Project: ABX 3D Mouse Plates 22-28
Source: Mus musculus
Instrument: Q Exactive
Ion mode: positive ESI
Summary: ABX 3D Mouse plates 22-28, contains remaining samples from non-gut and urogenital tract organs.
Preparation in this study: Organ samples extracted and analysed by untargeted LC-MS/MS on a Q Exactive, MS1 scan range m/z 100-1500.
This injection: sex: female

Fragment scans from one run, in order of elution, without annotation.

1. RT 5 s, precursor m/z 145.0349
122.019:100 / 121.966:15 / 84.960:13 / 97.008:5

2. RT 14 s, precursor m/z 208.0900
124.922:100 / 122.924:67 / 106.024:57 / 148.935:57 / 164.930:38 / 185.013:13 / 123.928:8 / 165.966:7 / 186.010:7 / 62.982:7 / 184.012:5 / 189.961:5 / 104.008:4

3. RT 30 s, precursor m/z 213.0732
213.074:100 / 141.000:12 / 84.960:11 / 88.076:10 / 72.081:8 / 86.097:7 / 157.905:5

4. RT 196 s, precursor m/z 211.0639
211.064:100 / 84.960:60 / 152.071:29 / 74.980:15

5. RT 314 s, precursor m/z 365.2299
365.230:100 / 207.138:13 / 57.070:12 / 138.055:12 / 85.065:11 / 137.096:9 / 165.091:8 / 291.196:7 / 179.107:7 / 273.185:6 / 149.947:6 / 75.906:6 / 289.797:5 / 95.085:5 / 62.967:5 / 79.054:5

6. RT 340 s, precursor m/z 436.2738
436.274:100 / 414.291:9 / 72.962:6

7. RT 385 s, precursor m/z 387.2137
387.210:100 / 85.028:11 / 278.068:7 / 67.055:6 / 95.085:6 / 250.048:6 / 353.758:5

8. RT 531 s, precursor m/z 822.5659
184.073:100 / 86.096:27 / 185.076:10 / 520.297:6

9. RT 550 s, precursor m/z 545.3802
545.380:100 / 205.083:16 / 101.026:6 / 99.861:6

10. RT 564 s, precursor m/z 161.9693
135.013:100 / 121.075:93

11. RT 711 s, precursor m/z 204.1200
113.964:100 / 131.974:34 / 112.967:30 / 154.990:10 / 130.977:8 / 72.937:6 / 116.952:5

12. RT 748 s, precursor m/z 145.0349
122.019:100 / 121.966:72 / 84.960:13 / 62.929:13 / 103.956:11 / 126.955:9 / 97.007:7 / 118.967:7 / 55.935:6
